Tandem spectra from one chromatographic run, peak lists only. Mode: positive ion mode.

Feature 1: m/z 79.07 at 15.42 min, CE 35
78.80; 100

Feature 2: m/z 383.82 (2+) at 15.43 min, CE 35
163.07; 1
243.17; 1
247.21; 3
253.09; 2
257.16; 2
267.22; 2
281.21; 3
283.10; 1
315.06; 7
316.38; 100
322.61; 1
323.41; 3
325.33; 2
327.19; 12
337.11; 3
351.26; 3
365.40; 3
366.32; 1
367.16; 1
492.72; 6
518.66; 2
627.69; 4

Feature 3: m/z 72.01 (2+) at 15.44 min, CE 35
72.04; 58
72.95; 100

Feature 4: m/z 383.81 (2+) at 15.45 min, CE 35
161.07; 1
243.20; 2
247.18; 3
257.10; 1
267.04; 2
281.31; 2
309.25; 1
315.09; 4
316.42; 100
323.26; 3
325.29; 3
327.08; 8
328.21; 1
338.50; 1
341.48; 1
350.50; 2
351.31; 2
365.24; 4
450.56; 1
492.67; 5
518.71; 1
627.65; 3

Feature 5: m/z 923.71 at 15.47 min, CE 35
325.34; 2
327.33; 2
337.36; 6
595.69; 1
597.52; 8
598.64; 3
599.68; 6
600.66; 3
619.53; 51
620.68; 20
621.66; 35
622.58; 11
623.58; 2
624.63; 1
639.58; 3
640.77; 2
641.70; 4
643.60; 100
644.62; 31
645.63; 56
646.66; 14
906.13; 1

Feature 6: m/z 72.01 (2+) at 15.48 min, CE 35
72.26; 100
138.01; 12

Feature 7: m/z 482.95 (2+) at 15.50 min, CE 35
139.96; 2
254.32; 2
268.23; 5
282.42; 1
346.28; 1
352.45; 2
357.08; 1
368.35; 1
394.70; 1
409.56; 1
413.49; 3
414.30; 6
415.12; 4
422.22; 1
426.62; 7
437.08; 2
450.60; 2
451.51; 1
464.09; 1
464.73; 9
465.58; 6
825.93; 100
826.91; 46
828.00; 7

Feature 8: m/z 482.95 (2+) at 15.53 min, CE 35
140.12; 2
226.27; 1
268.34; 4
282.43; 3
283.31; 1
346.99; 1
352.44; 1
380.45; 1
394.47; 1
413.72; 4
414.41; 4
415.40; 2
426.62; 5
447.51; 1
450.22; 3
451.27; 1
462.40; 1
464.10; 2
464.77; 10
465.69; 5
825.96; 100
826.95; 43
827.90; 5

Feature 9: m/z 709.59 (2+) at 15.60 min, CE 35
316.52; 3
327.24; 100
328.31; 11
383.68; 1
427.47; 2
428.53; 1
429.57; 3
431.54; 1
492.98; 1
511.76; 1
512.60; 2
572.97; 1
573.60; 1
574.96; 2
582.22; 1
640.66; 3
641.74; 2
663.74; 2
664.62; 2
677.26; 1
690.83; 5
691.64; 4

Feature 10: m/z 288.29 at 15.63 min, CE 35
87.92; 18
101.98; 12
105.85; 52
107.08; 4
124.78; 3
161.07; 4
175.00; 3
177.05; 5
187.01; 5
197.06; 3
201.17; 4
203.04; 4
213.16; 4
215.02; 4
217.07; 2
219.08; 10
219.99; 2
220.94; 18
223.00; 4
224.99; 12
227.08; 8
228.28; 3
229.16; 11
231.10; 31
240.96; 2
243.17; 5
244.26; 5
245.17; 24
246.16; 2
247.04; 3
255.21; 6
257.14; 23
259.23; 4
269.52; 18
270.31; 100
271.24; 32

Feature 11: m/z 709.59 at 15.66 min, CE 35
316.60; 2
327.26; 100
328.27; 13
383.50; 4
384.44; 1
425.33; 2
429.19; 2
430.34; 2
510.90; 1
572.85; 3
573.68; 2
640.50; 3
641.46; 3
663.03; 1
663.74; 2
673.88; 2
690.98; 3
691.70; 4

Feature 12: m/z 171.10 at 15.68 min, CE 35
56.83; 2
57.88; 2
68.80; 3
71.89; 4
80.83; 2
82.97; 9
84.95; 3
86.96; 2
88.97; 20
91.91; 2
100.41; 4
106.86; 5
108.85; 4
110.95; 5
112.14; 3
114.90; 3
120.88; 2
124.04; 5
124.88; 22
126.08; 3
129.01; 12
129.99; 4
135.01; 15
137.95; 5
138.96; 35
139.89; 2
141.15; 2
143.10; 9
150.97; 3
152.25; 10
153.09; 100
154.11; 2
155.16; 6
155.98; 8
169.05; 2
171.07; 7

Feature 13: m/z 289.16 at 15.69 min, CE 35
87.86; 20
101.99; 11
105.97; 44
106.98; 4
162.92; 2
170.95; 2
187.09; 3
191.05; 2
201.10; 4
206.11; 2
213.06; 2
215.23; 2
217.14; 4
219.12; 5
220.32; 5
221.04; 10
224.86; 4
227.02; 5
229.19; 9
231.19; 20
232.11; 3
233.14; 3
243.21; 3
244.24; 7
245.14; 8
246.11; 4
247.02; 4
252.37; 3
253.24; 2
255.89; 2
257.10; 27
258.34; 3
270.24; 100
271.22; 34
272.25; 5
289.11; 3

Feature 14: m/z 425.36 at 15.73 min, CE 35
154.98; 35
237.23; 7
252.26; 6
281.00; 48
282.43; 6
289.13; 40
294.83; 12
299.02; 6
301.20; 6
304.80; 9
309.27; 8
322.40; 8
333.32; 9
335.40; 21
337.16; 10
351.12; 19
353.46; 6
354.53; 8
357.18; 48
358.17; 7
364.42; 7
365.23; 100
366.23; 17
367.03; 9
378.74; 9
379.60; 9
381.67; 10
382.33; 12
383.32; 18
388.59; 8
392.26; 21
393.34; 19
396.53; 10
406.43; 28
407.35; 38
408.13; 15

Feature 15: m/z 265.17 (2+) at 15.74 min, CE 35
94.76; 7
96.98; 5
108.77; 6
119.15; 4
120.97; 14
123.09; 7
130.96; 5
134.99; 12
137.00; 8
139.08; 9
144.91; 13
147.12; 5
148.98; 10
150.92; 9
158.97; 7
177.13; 14
179.02; 8
181.02; 4
190.98; 17
193.08; 7
196.93; 5
204.24; 5
205.08; 14
207.09; 13
209.02; 7
219.16; 6
220.15; 6
221.11; 6
222.20; 6
223.13; 30
229.20; 5
233.20; 22
236.24; 4
237.02; 16
246.24; 15
247.15; 100

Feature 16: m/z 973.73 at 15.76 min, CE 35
327.31; 1
337.30; 4
351.30; 7
623.58; 2
643.62; 3
645.58; 100
646.63; 31
647.61; 5
648.64; 2
669.54; 95
670.60; 34
671.68; 4
689.71; 2
693.62; 45
694.67; 16
836.72; 1
837.69; 2

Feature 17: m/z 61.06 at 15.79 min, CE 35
60.92; 100

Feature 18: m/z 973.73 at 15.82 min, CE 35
327.52; 2
337.34; 5
351.25; 6
352.19; 1
623.73; 2
643.61; 2
645.61; 95
646.62; 23
647.64; 6
648.75; 1
669.55; 100
670.61; 29
671.66; 4
689.78; 2
693.64; 46
694.67; 19

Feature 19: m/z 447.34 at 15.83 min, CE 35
149.03; 7
179.06; 10
190.96; 9
226.86; 8
243.00; 10
293.16; 6
310.85; 26
314.17; 7
321.17; 19
330.80; 6
333.39; 9
347.22; 16
357.15; 8
361.27; 17
372.95; 7
373.58; 13
375.02; 17
377.90; 7
378.93; 60
387.38; 36
388.35; 6
389.31; 10
391.42; 6
399.16; 6
400.49; 9
401.32; 10
403.46; 14
405.27; 22
411.20; 7
414.91; 26
415.52; 100
417.67; 13
428.76; 14
429.40; 69
430.23; 27
431.10; 20

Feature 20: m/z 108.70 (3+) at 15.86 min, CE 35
66.89; 100
80.88; 24
94.79; 3
109.00; 45
112.81; 11
126.87; 45

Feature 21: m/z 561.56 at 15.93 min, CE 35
253.21; 4
309.32; 7
310.32; 1
365.43; 8
366.39; 2
449.57; 18
450.65; 5
503.68; 1
505.63; 100
506.64; 32

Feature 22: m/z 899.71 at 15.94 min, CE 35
569.57; 2
597.60; 18
598.81; 6
599.68; 8
600.61; 3
615.51; 1
619.58; 100
620.60; 32
621.59; 49
622.67; 16
641.70; 2
642.80; 1
669.67; 2
880.77; 1

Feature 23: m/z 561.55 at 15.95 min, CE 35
253.18; 5
309.30; 7
310.43; 1
365.42; 8
366.47; 2
449.57; 18
450.63; 5
505.63; 100
506.62; 32

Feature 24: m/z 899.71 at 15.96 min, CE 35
319.36; 1
569.62; 2
593.61; 1
597.53; 17
598.57; 6
599.59; 10
600.74; 2
615.58; 2
619.58; 100
620.63; 30
621.63; 46
622.58; 15
641.54; 1
669.49; 1
670.63; 1
880.97; 1

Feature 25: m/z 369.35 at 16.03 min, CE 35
108.92; 14
118.95; 14
120.93; 17
122.94; 13
132.95; 15
134.92; 58
146.98; 58
149.10; 52
161.00; 98
163.04; 29
175.07; 60
177.01; 14
179.14; 14
187.00; 13
189.19; 71
201.17; 25
203.09; 75
205.09; 24
215.11; 55
217.11; 28
219.14; 35
229.13; 41
233.17; 71
243.18; 100
245.24; 21
247.26; 22
257.21; 78
259.22; 64
271.21; 17
273.24; 50
285.33; 22
287.28; 69
299.26; 15
301.20; 16
309.33; 13
313.27; 25

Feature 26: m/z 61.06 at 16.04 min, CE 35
60.92; 100

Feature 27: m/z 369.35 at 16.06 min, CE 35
118.99; 12
121.03; 15
123.00; 10
133.03; 18
134.95; 52
146.99; 54
148.98; 37
159.03; 10
161.04; 90
163.13; 30
175.09; 56
177.13; 13
179.03; 15
187.00; 11
189.16; 62
201.08; 19
203.09; 58
205.20; 17
215.12; 52
217.14; 30
219.14; 34
229.11; 34
233.30; 52
243.15; 100
245.27; 18
247.27; 25
257.20; 74
259.24; 61
271.32; 16
273.23; 41
285.22; 18
287.28; 60
299.31; 11
301.29; 10
309.32; 10
313.28; 23

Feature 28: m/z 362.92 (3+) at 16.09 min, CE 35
119.93; 1
138.94; 1
148.87; 1
158.84; 5
226.96; 100
231.24; 1
251.22; 2
259.09; 1
261.11; 2
263.27; 2
272.42; 2
274.22; 4
291.21; 4
293.86; 1
295.05; 5
301.25; 2
302.25; 2
303.29; 7
304.20; 5
305.18; 5
307.27; 1
317.20; 2
319.30; 4
320.17; 2
321.28; 8
327.21; 1
330.23; 2
331.22; 29
335.18; 2
341.22; 6
345.32; 7
583.44; 3
700.55; 1

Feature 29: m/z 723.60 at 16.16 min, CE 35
301.15; 3
353.28; 28
354.40; 20
355.32; 3
382.71; 3
398.48; 2
438.82; 3
448.67; 4
465.67; 2
471.53; 8
472.68; 5
484.82; 2
490.49; 3
492.70; 3
495.07; 2
499.93; 3
519.55; 5
521.84; 3
523.17; 3
586.78; 10
587.87; 5
603.80; 3
608.73; 5
609.75; 5
654.34; 7
655.38; 3
663.87; 5
680.04; 6
680.76; 20
682.00; 6
682.74; 2
690.46; 4
691.58; 3
692.82; 3
705.69; 100
706.82; 45

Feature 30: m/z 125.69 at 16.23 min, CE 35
57.19; 7
66.73; 11
79.03; 7
80.88; 54
82.07; 6
82.95; 14
92.77; 11
94.93; 13
96.91; 50
106.95; 100
107.92; 15
125.98; 11

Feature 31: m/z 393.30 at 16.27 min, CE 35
148.86; 58
149.98; 26
150.73; 4
166.95; 13
168.01; 4
249.20; 7
257.00; 5
260.56; 6
261.92; 4
277.17; 5
279.07; 11
280.09; 24
281.15; 100
282.17; 6
305.25; 6
307.26; 4
319.40; 8
321.37; 8
325.17; 12
331.47; 5
332.35; 6
333.31; 12
334.45; 5
335.28; 5
337.26; 5
347.37; 8
348.32; 5
349.35; 10
351.35; 9
357.42; 4
360.50; 10
361.30; 40
362.18; 4
374.64; 12
375.36; 24
376.46; 7

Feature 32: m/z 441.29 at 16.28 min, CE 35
230.22; 17
231.02; 9
237.24; 9
288.95; 9
293.32; 9
296.86; 13
303.53; 11
304.56; 10
310.33; 10
315.14; 95
338.32; 91
339.41; 24
340.60; 20
350.26; 23
356.85; 10
359.08; 9
366.39; 10
367.35; 15
368.57; 9
372.09; 33
373.24; 93
380.05; 23
381.37; 23
382.62; 9
384.33; 9
394.70; 17
395.33; 23
396.36; 16
408.57; 23
409.53; 23
410.48; 23
411.98; 16
414.15; 16
422.40; 20
423.47; 100
424.47; 9

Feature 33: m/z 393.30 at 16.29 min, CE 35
148.92; 71
149.97; 38
150.89; 5
167.01; 15
167.97; 12
249.25; 4
256.97; 8
260.55; 6
261.66; 6
277.36; 6
278.95; 18
280.05; 25
281.25; 100
282.29; 7
291.16; 6
305.37; 5
307.25; 4
319.39; 5
321.37; 4
325.24; 16
331.31; 5
332.47; 6
333.30; 5
334.26; 7
335.27; 4
337.30; 7
347.25; 6
348.36; 4
351.30; 9
357.37; 6
360.28; 9
361.27; 42
362.32; 7
374.77; 10
375.43; 22
376.36; 10

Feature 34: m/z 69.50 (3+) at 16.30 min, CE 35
70.03; 100

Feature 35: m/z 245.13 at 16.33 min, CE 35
80.83; 3
84.72; 3
108.85; 6
119.01; 6
121.05; 3
134.95; 7
146.87; 5
148.22; 4
159.01; 5
161.07; 20
161.96; 6
168.71; 8
170.98; 51
172.84; 6
175.13; 14
176.95; 80
184.91; 100
186.97; 51
188.15; 13
189.18; 29
198.40; 3
199.14; 12
201.04; 27
202.14; 10
203.00; 37
204.17; 7
211.92; 13
213.11; 52
214.39; 9
216.21; 7
217.16; 9
217.98; 3
226.13; 24
227.26; 38
228.20; 17
229.99; 4

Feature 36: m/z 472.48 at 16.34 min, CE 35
162.10; 6
176.12; 5
190.09; 8
204.20; 9
218.20; 15
232.16; 16
246.19; 17
260.28; 20
262.21; 6
274.27; 35
276.31; 22
288.38; 13
290.32; 37
301.62; 11
302.33; 100
303.31; 30
304.30; 6
316.39; 32
317.38; 6
318.41; 6
330.41; 32
331.29; 8
337.06; 19
344.36; 13
358.51; 15
368.46; 7
372.38; 12
386.51; 12
387.50; 6
400.64; 6
404.94; 20
414.60; 9
441.38; 14
453.35; 6
455.37; 7
472.54; 18

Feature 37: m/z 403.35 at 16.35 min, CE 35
174.03; 5
209.04; 30
238.53; 9
239.35; 14
255.09; 7
267.18; 6
273.14; 5
277.31; 5
295.24; 6
298.27; 42
299.31; 95
300.33; 28
301.38; 9
303.25; 15
315.23; 7
316.51; 5
317.16; 8
329.00; 20
331.52; 11
334.99; 35
336.23; 11
342.23; 9
343.39; 33
345.19; 35
356.34; 8
357.17; 21
359.27; 9
360.88; 15
366.32; 9
367.17; 6
371.08; 69
372.28; 12
385.15; 100
386.26; 19
393.49; 6
394.29; 7

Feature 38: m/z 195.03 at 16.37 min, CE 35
88.88; 3
116.78; 100
117.76; 3
118.90; 1
132.92; 3
134.69; 28
138.14; 1
148.98; 1
151.05; 1
152.74; 15
158.87; 3
160.81; 1
162.95; 6
166.07; 2
167.07; 4
176.35; 1
177.07; 7
194.97; 1

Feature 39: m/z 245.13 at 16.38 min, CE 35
107.88; 9
108.87; 11
128.88; 18
134.91; 6
136.97; 6
140.99; 5
144.86; 8
147.06; 8
149.10; 5
159.01; 6
161.08; 15
163.08; 8
169.01; 5
170.95; 54
173.17; 14
174.95; 22
175.98; 8
176.94; 87
177.78; 5
184.39; 21
185.09; 100
187.08; 58
188.00; 7
189.20; 18
199.02; 27
200.01; 5
201.08; 41
202.18; 13
203.01; 52
209.20; 10
211.99; 17
213.13; 71
226.29; 21
227.14; 46
228.11; 7
245.14; 11

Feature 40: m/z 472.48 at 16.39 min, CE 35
176.05; 5
190.03; 7
204.07; 6
218.21; 11
232.17; 18
246.20; 17
260.28; 12
274.31; 28
275.28; 5
276.28; 24
288.32; 13
290.30; 30
291.39; 7
302.30; 100
303.32; 19
304.43; 4
316.35; 21
317.60; 6
318.45; 5
330.38; 27
331.34; 4
336.81; 13
344.39; 15
358.43; 11
359.43; 5
372.40; 13
373.37; 5
386.52; 9
400.56; 10
404.90; 12
413.43; 5
414.51; 7
441.47; 7
453.40; 4
455.26; 5
472.57; 15

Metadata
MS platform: Thermo LTQ XL
Run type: pooled QC
Sample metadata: material: Blood (plasma); chromatography: Reversed phase; Agilent Pursuit 5 C18 (150 x 2.1mm, 5um)
Project: Development of Novel Pancreatic Cancer Diagnostic Biomarkers via Lipidomic Profiling - Untargeted metabolomics in mice plasma
